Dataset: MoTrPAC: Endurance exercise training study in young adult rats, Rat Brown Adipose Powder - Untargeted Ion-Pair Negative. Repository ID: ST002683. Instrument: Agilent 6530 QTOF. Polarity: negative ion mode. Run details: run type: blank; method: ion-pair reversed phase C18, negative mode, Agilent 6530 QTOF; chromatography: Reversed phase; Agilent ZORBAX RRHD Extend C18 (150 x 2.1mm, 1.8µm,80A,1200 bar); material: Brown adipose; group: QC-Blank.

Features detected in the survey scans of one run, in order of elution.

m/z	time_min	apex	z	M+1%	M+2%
635.042	12.88	2.5e3	-	-	-
425.338	12.88	2.2e3	-	-	-
493.026	12.88	2.2e3	-	-	-
431.020	12.88	2.0e3	-	-	-
401.008	12.88	1.8e3	-	-	-
447.024	12.88	1.8e3	-	-	-
614.036	12.88	1.4e3	-	-	-
791.032	12.88	1.3e3	-	-	-
674.052	12.88	1.3e3	-	-	-
365.013	12.88	1.2e3	-	-	-
339.003	12.88	1.2e3	-	-	-
495.025	12.90	3.0e3	-	-	-
479.027	12.90	2.6e3	-	-	-
558.030	12.90	1.8e3	-	-	-
765.050	12.90	1.6e3	-	-	-
580.030	12.90	1.4e3	-	-	-
594.030	12.90	1.3e3	-	-	-
911.009	12.90	1.3e3	-	-	-
528.023	12.90	1.2e3	-	-	-
527.026	12.91	2.8e3	-	-	-
401.339	12.91	2.6e3	-	-	-
400.245	12.91	2.5e3	-	-	-
421.010	12.91	2.1e3	-	-	-
721.024	12.91	1.9e3	-	-	-
385.009	12.91	1.7e3	-	-	-
403.011	12.91	1.5e3	-	-	-
358.998	12.91	1.3e3	-	-	-
389.004	12.91	1.2e3	-	-	-
561.029	12.93	3.1e3	-	-	-
629.041	12.93	2.3e3	-	-	-
471.019	12.93	2.2e3	-	-	-
459.011	12.93	2.0e3	-	-	-
399.009	12.93	1.7e3	-	-	-
612.031	12.93	1.4e3	-	-	-
512.028	12.93	1.3e3	-	-	-
668.024	12.93	1.2e3	-	-	-
299.001	12.93	1.2e3	-	-	-
469.023	12.95	3.6e3	-	-	-
425.015	12.95	1.4e3	-	-	-
586.022	12.95	1.3e3	-	-	-
489.024	12.96	2.2e3	-	-	-
691.040	12.96	2.2e3	-	-	-
709.040	12.96	1.9e3	-	-	-
797.049	12.96	1.7e3	-	-	-
454.049	12.96	1.4e3	-	-	-
415.010	12.96	1.4e3	-	-	-
472.006	12.96	1.3e3	-	-	-
466.002	12.96	1.3e3	-	-	-
482.025	12.96	1.2e3	-	-	-
455.016	12.98	3.8e3	-	-	-
511.033	12.98	3.0e3	-	-	-
617.038	12.98	2.1e3	-	-	-
520.029	12.98	2.0e3	-	-	-
739.039	12.98	1.7e3	-	-	-
343.001	12.98	1.4e3	-	-	-
484.026	12.98	1.3e3	-	-	-
544.038	12.98	1.2e3	-	-	-
670.046	12.98	1.2e3	-	-	-
635.032	13.00	2.2e3	1	60	-
435.011	13.00	2.2e3	-	-	-
461.017	13.00	1.8e3	-	-	-
622.045	13.00	1.8e3	-	-	-
443.016	13.00	1.7e3	-	-	-
660.032	13.00	1.5e3	-	-	-
584.034	13.00	1.5e3	-	-	-
428.277	13.01	3.6e3	-	-	-
639.041	13.01	2.7e3	1	59	-
525.030	13.01	2.7e3	-	-	-
657.043	13.01	2.2e3	-	-	-
938.141	13.01	2.0e3	-	-	-
555.353	13.01	2.0e3	-	-	-
588.039	13.01	1.9e3	-	-	-
1023.117	13.01	1.9e3	-	-	-
1108.095	13.01	1.7e3	-	-	-
672.045	13.01	1.7e3	-	-	-
899.047	13.01	1.4e3	-	-	-
859.032	13.01	1.2e3	-	-	-
1193.072	13.01	1.2e3	-	-	-
559.027	13.03	3.6e3	-	-	-
529.032	13.03	3.0e3	-	-	-
673.043	13.03	2.4e3	-	-	-
429.015	13.03	1.8e3	-	-	-
425.008	13.03	1.8e3	-	-	-
592.037	13.03	1.6e3	-	-	-
357.004	13.03	1.5e3	-	-	-
602.036	13.03	1.5e3	-	-	-
853.164	13.03	1.5e3	-	-	-
526.026	13.03	1.3e3	-	-	-
567.025	13.05	2.9e3	-	-	-
631.033	13.05	2.6e3	-	-	-
437.018	13.05	2.5e3	-	-	-
626.034	13.05	2.3e3	-	-	-
417.011	13.05	2.1e3	-	-	-
391.003	13.05	2.0e3	-	-	-
457.018	13.05	1.9e3	-	-	-
761.038	13.05	1.7e3	-	-	-
407.011	13.05	1.6e3	-	-	-
795.037	13.05	1.6e3	-	-	-
536.024	13.05	1.4e3	-	-	-
658.036	13.05	1.4e3	-	-	-
812.009	13.05	1.4e3	-	-	-
718.042	13.05	1.3e3	-	-	-
552.022	13.05	1.3e3	-	-	-
401.338	13.06	3.5e3	-	-	-
543.033	13.06	3.3e3	-	-	-
667.042	13.06	2.5e3	1	49	-
633.040	13.06	2.5e3	-	-	-
441.005	13.06	2.4e3	-	-	-
447.017	13.06	2.1e3	-	-	-
550.025	13.06	1.8e3	-	-	-
650.040	13.06	1.8e3	-	-	-
427.013	13.06	1.7e3	-	-	-
552.031	13.06	1.7e3	-	-	-
851.039	13.06	1.6e3	-	-	-
339.007	13.06	1.5e3	-	-	-
389.012	13.06	1.5e3	-	-	-
586.027	13.06	1.4e3	-	-	-
879.040	13.06	1.4e3	-	-	-
502.025	13.06	1.4e3	-	-	-
676.049	13.06	1.4e3	-	-	-
534.023	13.06	1.4e3	-	-	-
523.019	13.08	3.3e3	-	-	-
497.023	13.08	3.1e3	-	-	-
343.259	13.08	2.9e3	-	-	-
540.038	13.08	1.7e3	-	-	-
530.022	13.08	1.7e3	-	-	-
616.042	13.08	1.7e3	-	-	-
161.914	13.08	1.7e3	-	-	-
500.019	13.08	1.6e3	-	-	-
305.021	13.08	1.4e3	-	-	-
688.041	13.08	1.3e3	-	-	-
371.002	13.08	1.3e3	-	-	-
517.017	13.09	3.3e3	-	-	-
579.034	13.09	3.2e3	-	-	-
527.030	13.09	2.8e3	-	-	-
423.010	13.09	2.7e3	-	-	-
332.182	13.09	2.6e3	-	-	-
439.011	13.09	2.5e3	-	-	-
646.029	13.09	1.9e3	-	-	-
590.035	13.09	1.7e3	-	-	-
383.011	13.09	1.7e3	-	-	-
650.030	13.09	1.6e3	-	-	-
620.036	13.09	1.5e3	-	-	-
467.019	13.11	3.2e3	-	-	-
693.036	13.11	2.7e3	-	-	-
688.050	13.11	2.1e3	-	-	-
831.039	13.11	1.9e3	-	-	-
413.008	13.11	1.8e3	-	-	-
873.042	13.11	1.5e3	-	-	-
686.051	13.11	1.4e3	-	-	-
515.027	13.13	3.7e3	-	-	-
509.019	13.13	3.1e3	1	36	-
521.025	13.13	2.6e3	-	-	-
485.019	13.13	2.6e3	-	-	-
409.004	13.13	2.1e3	-	-	-
546.028	13.13	1.9e3	-	-	-
600.035	13.13	1.9e3	-	-	-
395.008	13.13	1.8e3	-	-	-
522.014	13.13	1.7e3	-	-	-
558.035	13.13	1.7e3	-	-	-
482.018	13.13	1.4e3	-	-	-
768.050	13.13	1.3e3	-	-	-
561.028	13.14	3.6e3	-	-	-
637.042	13.14	3.3e3	-	-	-
461.021	13.14	3.2e3	-	-	-
513.025	13.14	3.2e3	-	-	-
559.034	13.14	3.0e3	-	-	-
481.021	13.14	2.7e3	-	-	-
433.014	13.14	2.5e3	-	-	-
475.013	13.14	2.3e3	-	-	-
640.037	13.14	2.2e3	-	-	-
429.008	13.14	2.1e3	-	-	-
512.018	13.14	2.0e3	-	-	-
408.996	13.14	1.9e3	-	-	-
742.043	13.14	1.8e3	-	-	-
431.010	13.14	1.7e3	-	-	-
363.007	13.14	1.6e3	-	-	-
706.047	13.14	1.4e3	-	-	-
342.996	13.14	1.3e3	-	-	-
331.001	13.14	1.2e3	-	-	-
565.028	13.16	3.8e3	-	-	-
515.019	13.16	3.5e3	-	-	-
541.024	13.16	3.5e3	-	-	-
567.018	13.16	3.4e3	-	-	-
477.017	13.16	3.2e3	-	-	-
465.017	13.16	3.0e3	-	-	-
453.012	13.16	3.0e3	-	-	-
499.017	13.16	3.0e3	-	-	-
413.006	13.16	2.7e3	-	-	-
479.015	13.16	2.7e3	-	-	-
445.012	13.16	2.6e3	-	-	-
471.013	13.16	2.5e3	-	-	-
731.042	13.16	2.2e3	-	-	-
236.105	13.16	2.1e3	-	-	-
427.007	13.16	1.9e3	-	-	-
544.030	13.16	1.9e3	-	-	-
518.016	13.16	1.7e3	-	-	-
558.326	13.16	1.6e3	-	-	-
512.025	13.16	1.4e3	-	-	-
736.046	13.16	1.2e3	-	-	-
547.030	13.18	3.9e3	1	41	-
609.030	13.18	3.8e3	-	-	-
483.014	13.18	3.3e3	-	-	-
375.178	13.18	2.7e3	-	-	-
463.014	13.18	2.6e3	-	-	-
451.015	13.18	2.5e3	-	-	-
457.010	13.18	2.3e3	-	-	-
775.037	13.18	2.2e3	-	-	-
532.021	13.18	2.1e3	-	-	-
570.027	13.18	2.0e3	-	-	-
682.046	13.18	1.9e3	-	-	-
636.032	13.18	1.8e3	-	-	-
905.045	13.18	1.6e3	-	-	-
375.001	13.18	1.5e3	-	-	-
379.004	13.18	1.3e3	-	-	-
529.024	13.19	3.7e3	-	-	-
639.033	13.19	3.2e3	-	-	-
501.020	13.19	3.2e3	1	48	-
749.041	13.19	3.1e3	-	-	-
745.036	13.19	2.9e3	-	-	-
507.022	13.19	2.7e3	-	-	-
578.037	13.19	2.3e3	-	-	-
449.016	13.19	2.3e3	-	-	-
392.998	13.19	1.8e3	-	-	-
865.045	13.19	1.8e3	-	-	-
368.998	13.19	1.7e3	-	-	-
1124.208	13.19	1.4e3	-	-	-
716.032	13.19	1.3e3	-	-	-
557.026	13.21	3.0e3	-	-	-
439.007	13.21	2.5e3	-	-	-
867.043	13.21	1.9e3	-	-	-
650.040	13.21	1.8e3	-	-	-
780.041	13.21	1.6e3	-	-	-
1039.230	13.21	1.5e3	-	-	-
788.053	13.21	1.2e3	-	-	-
937.052	13.21	1.2e3	-	-	-
531.022	13.23	3.8e3	-	-	-
533.028	13.23	3.5e3	1	46	-
539.027	13.23	3.2e3	-	-	-
543.027	13.23	3.2e3	-	-	-
571.035	13.23	3.1e3	1	59	-
499.020	13.23	2.9e3	-	-	-
588.027	13.23	2.8e3	-	-	-
550.019	13.23	2.3e3	-	-	-
664.034	13.23	2.2e3	-	-	-
606.042	13.23	2.0e3	-	-	-
560.036	13.23	2.0e3	-	-	-
881.048	13.23	1.9e3	-	-	-
654.049	13.23	1.8e3	-	-	-
377.000	13.23	1.7e3	-	-	-
516.020	13.23	1.5e3	-	-	-
712.036	13.23	1.5e3	-	-	-
542.021	13.23	1.5e3	-	-	-
909.053	13.23	1.5e3	-	-	-
526.024	13.23	1.4e3	-	-	-
605.030	13.24	3.8e3	-	-	-
623.032	13.24	3.6e3	-	-	-
381.007	13.24	2.3e3	-	-	-
419.009	13.24	2.1e3	-	-	-
562.034	13.24	2.0e3	-	-	-
897.038	13.24	1.9e3	-	-	-
885.051	13.24	1.9e3	-	-	-
427.004	13.24	1.8e3	-	-	-
891.050	13.24	1.6e3	-	-	-
415.010	13.24	1.6e3	-	-	-
884.048	13.24	1.3e3	-	-	-
792.041	13.24	1.3e3	-	-	-
397.001	13.24	1.3e3	-	-	-
553.022	13.26	3.3e3	-	-	-
461.014	13.26	2.3e3	-	-	-
449.006	13.26	2.1e3	-	-	-
604.033	13.26	1.9e3	-	-	-
558.027	13.26	1.8e3	-	-	-
363.002	13.26	1.7e3	-	-	-
536.016	13.26	1.5e3	-	-	-
530.021	13.26	1.5e3	-	-	-
854.052	13.26	1.2e3	-	-	-
549.021	13.28	3.8e3	-	-	-
493.015	13.28	2.6e3	-	-	-
471.008	13.28	2.5e3	-	-	-
598.039	13.28	2.2e3	-	-	-
417.005	13.28	1.9e3	-	-	-
556.022	13.28	1.9e3	-	-	-
710.045	13.28	1.8e3	-	-	-
670.038	13.28	1.8e3	-	-	-
933.052	13.28	1.6e3	-	-	-
548.017	13.28	1.4e3	-	-	-
766.045	13.28	1.4e3	-	-	-
653.035	13.29	3.8e3	-	-	-
693.044	13.29	3.1e3	-	-	-
489.014	13.29	2.9e3	-	-	-
481.010	13.29	2.7e3	-	-	-
612.029	13.29	2.4e3	-	-	-
60.266	13.29	2.3e3	-	-	-
857.057	13.29	2.2e3	-	-	-
600.022	13.29	2.2e3	-	-	-
496.306	13.29	2.0e3	-	-	-
875.053	13.29	1.6e3	-	-	-
901.047	13.29	1.6e3	-	-	-
917.061	13.29	1.3e3	-	-	-
589.035	13.31	3.7e3	-	-	-
591.025	13.31	3.6e3	1	56	-
497.018	13.31	3.0e3	-	-	-
797.040	13.31	2.9e3	-	-	-
60.186	13.31	2.3e3	-	-	-
580.034	13.31	2.2e3	-	-	-
447.007	13.31	2.1e3	-	-	-
887.046	13.31	1.9e3	-	-	-
62.987	13.31	1.8e3	-	-	-
60.107	13.31	1.8e3	-	-	-
909.067	13.31	1.8e3	-	-	-
618.031	13.31	1.7e3	-	-	-
336.991	13.31	1.6e3	-	-	-
50.000	13.31	1.3e3	-	-	-
535.014	13.33	3.7e3	-	-	-
547.021	13.33	3.6e3	-	-	-
571.023	13.33	3.5e3	1	49	-
819.045	13.33	3.4e3	-	-	-
621.038	13.33	3.3e3	-	-	-
628.036	13.33	3.1e3	-	-	-
495.014	13.33	3.1e3	-	-	-
841.045	13.33	2.7e3	-	-	-
602.030	13.33	2.6e3	-	-	-
861.047	13.33	2.3e3	-	-	-
911.042	13.33	2.3e3	-	-	-
445.008	13.33	2.3e3	-	-	-
620.032	13.33	2.2e3	-	-	-
60.226	13.33	2.2e3	-	-	-
684.035	13.33	2.2e3	-	-	-
570.021	13.33	2.0e3	-	-	-
381.001	13.33	1.8e3	-	-	-
60.146	13.33	1.7e3	-	-	-
937.062	13.33	1.5e3	-	-	-
61.095	13.33	1.5e3	-	-	-
403.014	13.33	1.4e3	-	-	-
931.057	13.33	1.3e3	-	-	-
816.067	13.33	1.2e3	-	-	-
635.028	13.34	3.5e3	1	56	-
827.046	13.34	3.1e3	-	-	-
491.011	13.34	3.0e3	-	-	-
614.029	13.34	2.9e3	-	-	-
616.039	13.34	2.4e3	-	-	-
843.046	13.34	2.4e3	-	-	-
656.047	13.34	2.4e3	-	-	-
433.008	13.34	2.3e3	-	-	-
702.049	13.34	1.9e3	-	-	-
618.038	13.34	1.8e3	-	-	-
514.018	13.34	1.6e3	-	-	-
554.018	13.34	1.6e3	-	-	-
939.049	13.34	1.6e3	-	-	-
358.198	13.34	1.5e3	-	-	-
673.039	13.36	3.8e3	-	-	-
523.015	13.36	3.3e3	-	-	-
603.035	13.36	3.0e3	-	-	-
845.054	13.36	2.6e3	-	-	-
566.034	13.36	2.3e3	-	-	-
459.007	13.36	2.3e3	-	-	-
612.037	13.36	2.3e3	-	-	-
873.053	13.36	2.2e3	-	-	-
586.022	13.36	2.1e3	-	-	-
670.046	13.36	1.9e3	-	-	-
538.019	13.36	1.8e3	-	-	-
394.999	13.36	1.8e3	-	-	-
947.081	13.36	1.7e3	-	-	-
744.043	13.36	1.7e3	-	-	-
389.004	13.36	1.6e3	-	-	-
816.047	13.36	1.3e3	-	-	-
627.028	13.38	3.8e3	-	-	-
541.014	13.38	3.0e3	-	-	-
867.056	13.38	2.6e3	-	-	-
857.047	13.38	2.6e3	-	-	-
620.043	13.38	2.0e3	-	-	-
919.042	13.38	1.8e3	-	-	-
913.046	13.38	1.5e3	-	-	-
915.063	13.38	1.4e3	-	-	-
1124.209	13.38	1.3e3	-	-	-
60.306	13.38	1.3e3	-	-	-
805.047	13.39	3.8e3	-	-	-
593.027	13.39	3.8e3	-	-	-
503.010	13.39	2.8e3	-	-	-
598.033	13.39	2.5e3	-	-	-
477.009	13.39	2.5e3	-	-	-
457.004	13.39	2.4e3	-	-	-
592.027	13.39	2.2e3	-	-	-
881.059	13.39	2.2e3	-	-	-
419.001	13.39	2.1e3	-	-	-
885.063	13.39	1.8e3	-	-	-
939.067	13.39	1.2e3	-	-	-
866.066	13.39	1.2e3	-	-	-
607.031	13.41	3.7e3	-	-	-
561.019	13.41	3.3e3	-	-	-
861.062	13.41	2.9e3	-	-	-
692.046	13.41	2.4e3	-	-	-
859.052	13.41	2.1e3	-	-	-
786.051	13.41	1.9e3	-	-	-
734.042	13.41	1.9e3	-	-	-
392.991	13.41	1.8e3	-	-	-
426.998	13.41	1.6e3	-	-	-
500.012	13.41	1.3e3	-	-	-
639.039	13.43	3.7e3	1	65	-
